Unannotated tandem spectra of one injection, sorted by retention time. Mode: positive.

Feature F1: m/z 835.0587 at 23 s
strong (>30%): 258.9785 451.0044
medium (5-30%): 154.9687 203.0505 215.0152 236.9976 259.9813 276.9884 452.0087 472.9896
weak (<5%): 198.9580 494.9691

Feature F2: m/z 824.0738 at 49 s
strong (>30%): 188.0698 622.0286
medium (5-30%): 189.0703 203.0529 205.0976 623.0295 644.0129
weak (<5%): 146.0586

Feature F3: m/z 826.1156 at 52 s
strong (>30%): 188.0692 622.0299
medium (5-30%): 189.0739 205.0957 623.0331
weak (<5%): 146.0589

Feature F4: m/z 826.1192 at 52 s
strong (>30%): 188.0689 622.0279
medium (5-30%): 189.0748 205.0969 623.0310
weak (<5%): 203.0507

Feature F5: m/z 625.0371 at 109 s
strong (>30%): 622.0278 623.0322
medium (5-30%): 477.9897 540.0067 558.0139
weak (<5%): 331.9531 393.9704 413.9733 455.9860 475.9933 541.0089

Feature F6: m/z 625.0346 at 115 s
strong (>30%): 622.0284 623.0317
medium (5-30%): 477.9883 540.0049 558.0170
weak (<5%): 393.9698 415.9732 455.9885 475.9908 541.0103

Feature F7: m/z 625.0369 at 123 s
strong (>30%): 622.0287 623.0310
medium (5-30%): 477.9922 540.0049 558.0157
weak (<5%): 393.9694 455.9868 475.9937 541.0069

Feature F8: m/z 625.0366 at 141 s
strong (>30%): 622.0291 623.0314
medium (5-30%): 477.9888 540.0055 558.0148
weak (<5%): 393.9688 413.9801 415.9711 475.9921 541.0110

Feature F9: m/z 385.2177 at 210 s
strong (>30%): 385.2203
medium (5-30%): 331.2231
weak (<5%): 106.0617

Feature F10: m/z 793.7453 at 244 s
strong (>30%): 183.1471 213.0860 284.1254 339.2024
medium (5-30%): 101.0675 169.0984 169.1306 185.0525 185.0918 197.1311 203.0661 211.1417 214.0865 228.1674 230.1143 231.0593 285.1288 310.1054 328.1186 340.2061 367.2008 425.1199 443.1406 514.1763 516.1811 622.3291 763.9259 764.4159

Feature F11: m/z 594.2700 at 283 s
strong (>30%): 418.2364 419.2384
medium (5-30%): 133.0887 193.0973 222.1038 415.0219 418.1747
weak (<5%): 246.9788

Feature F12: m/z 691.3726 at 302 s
strong (>30%): 365.1635
medium (5-30%): 133.0830 231.0829 241.0690 259.0861 269.1095 291.1963 297.0962 365.1157 366.1680 383.1758
weak (<5%): 203.0561 223.0619 234.0976 264.9931 313.1294 349.1912 384.1776 423.0451

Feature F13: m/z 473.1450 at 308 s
strong (>30%): 409.1741 473.1476
medium (5-30%): 410.1718
weak (<5%): 410.1012 427.1821

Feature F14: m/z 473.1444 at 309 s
strong (>30%): 409.1771 473.1445
medium (5-30%): 410.1744
weak (<5%): 205.1633 266.0356

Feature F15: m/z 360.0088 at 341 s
strong (>30%): 129.0685 178.0771 285.1269 358.2108
medium (5-30%): 91.0527 105.0676 128.0611 130.0732 167.0869 179.0842 183.0787 191.0853 192.0907 193.0950 194.0742 195.0802 206.1041 207.0798 207.1133 209.0959 221.0964 222.1034 223.1049 249.1238 254.1091 286.1313 298.1297 300.1505

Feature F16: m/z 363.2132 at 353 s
strong (>30%): 363.2130
medium (5-30%): 149.0151 166.0722 264.2667 266.9202

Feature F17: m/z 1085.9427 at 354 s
strong (>30%): 120.0792 136.0745 169.0968 288.1533 416.2115
medium (5-30%): 129.0993 141.1008 147.0758 173.1243 191.1017 216.0966 229.1202 230.1113 234.1230 248.1200 251.1032 270.1421 283.1415 289.1579 312.1546 422.1991 440.2122 441.2177 499.2441 527.2480 574.2917 626.2943 628.3349

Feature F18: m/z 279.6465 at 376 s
strong (>30%): 124.9995 149.0225 184.0725 190.9620 216.9763
medium (5-30%): 86.0962 93.0704 98.9859 104.1084 110.9729 121.0318 130.9992 136.9297 146.9952 150.0250 172.9550 180.9590 181.0255 198.9652 218.9697 234.9847 240.1016
weak (<5%): 57.0817 154.9389 155.0337 228.9822 245.1095 257.1063

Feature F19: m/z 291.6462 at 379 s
strong (>30%): 104.1079 184.0713 190.9614 216.9772
medium (5-30%): 98.9790 112.9891 117.0660 124.9976 130.9996 136.9272 147.1006 149.0156 154.9414 162.9463 163.0187 163.9500 167.0407 172.9488 180.9583 192.9506 198.9672 214.9611 218.9811 228.9743 239.9936 246.9871 253.0962 258.0318

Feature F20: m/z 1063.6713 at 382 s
strong (>30%): 104.1064 184.0725 520.3385 542.3199 544.3387
medium (5-30%): 483.2478 484.2505 502.3290 521.3419 526.3288 543.3236 545.3424 1063.6707
weak (<5%): 105.1086 185.0757 522.3440 534.3559 546.3480 1061.6488

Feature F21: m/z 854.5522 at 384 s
strong (>30%): 104.1063 483.2474 542.3187
medium (5-30%): 105.1073 184.0743 484.2469 485.2516 543.3247
weak (<5%): 146.9776 337.2767 542.2409 544.3237 566.3195

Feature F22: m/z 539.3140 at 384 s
strong (>30%): 104.1058 146.9804 483.2466
medium (5-30%): 164.9924 184.0726 240.1060 337.2713 484.2569
weak (<5%): 100.0236 335.2126 337.2019 359.2532 473.1960 502.3399 503.3273

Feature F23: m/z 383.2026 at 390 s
strong (>30%): 383.2020
medium (5-30%): 184.0722 196.9947 239.0883 253.1072 264.2686 299.1107 313.1994 323.1772
weak (<5%): 143.0868 183.1116 255.0481

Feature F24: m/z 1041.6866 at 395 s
strong (>30%): 184.0724 496.3384 546.3548
medium (5-30%): 104.1064 478.3274 497.3419 547.3579 548.3607 1041.6877
weak (<5%): 498.3443 528.3430

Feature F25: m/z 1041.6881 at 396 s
strong (>30%): 104.1061 184.0722 496.3392 546.3552
medium (5-30%): 459.2442 478.3281 497.3418 498.3468 518.3213 522.3545 528.3487 544.3408 547.3584 1041.6897
weak (<5%): 185.0766 519.3208 520.3375 548.3613 568.3358

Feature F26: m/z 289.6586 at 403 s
strong (>30%): 184.0739 214.9389 240.0968 256.0018
medium (5-30%): 86.0945 102.0893 104.1038 112.9894 124.9979 149.0085 164.9828 181.0267 188.9225 196.9279 206.9364 212.9410 222.9418 229.9869 231.9224 232.9534 237.9913 240.0083 240.9557 252.9571 258.0101 270.9646 272.9910 274.0136

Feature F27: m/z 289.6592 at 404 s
strong (>30%): 184.0731 214.9395 232.9495 256.0042
medium (5-30%): 86.0993 104.1050 124.9987 140.9816 180.9088 181.0236 185.0732 188.9245 190.9629 196.9273 206.9276 216.9778 224.0005 231.9274 233.9241 237.9603 237.9909 240.1049 240.9586 252.9589 258.0097 269.9686 270.9663 274.0179

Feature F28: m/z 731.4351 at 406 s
strong (>30%): 731.4350
medium (5-30%): 184.0714 349.1999
weak (<5%): 104.1051 210.0974 349.1503 443.2511 493.3047 531.1144 535.1165 544.3388

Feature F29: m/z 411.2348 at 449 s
strong (>30%): 411.2344
medium (5-30%): 184.0723 267.1184 281.1336 327.1431 337.2085
weak (<5%): 91.0574 98.9850 102.0941 124.9941 143.0844 163.0141 169.0354 186.0150 190.9625 201.0000 205.0043 221.0164 235.0937 264.2739 265.2716 282.1401 283.2598 323.1813 328.1420 331.2081 340.2204 355.2113

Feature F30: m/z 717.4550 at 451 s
strong (>30%): 184.0730 717.4567
medium (5-30%): 335.2206 349.2002
weak (<5%): 135.1160 336.2259 350.2016 391.2463 392.2531 405.2242 406.2238 575.5056 576.5061

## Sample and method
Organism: Homo sapiens
Acquired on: maXis
Material: plasma
Data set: S aureus infection biomarkers
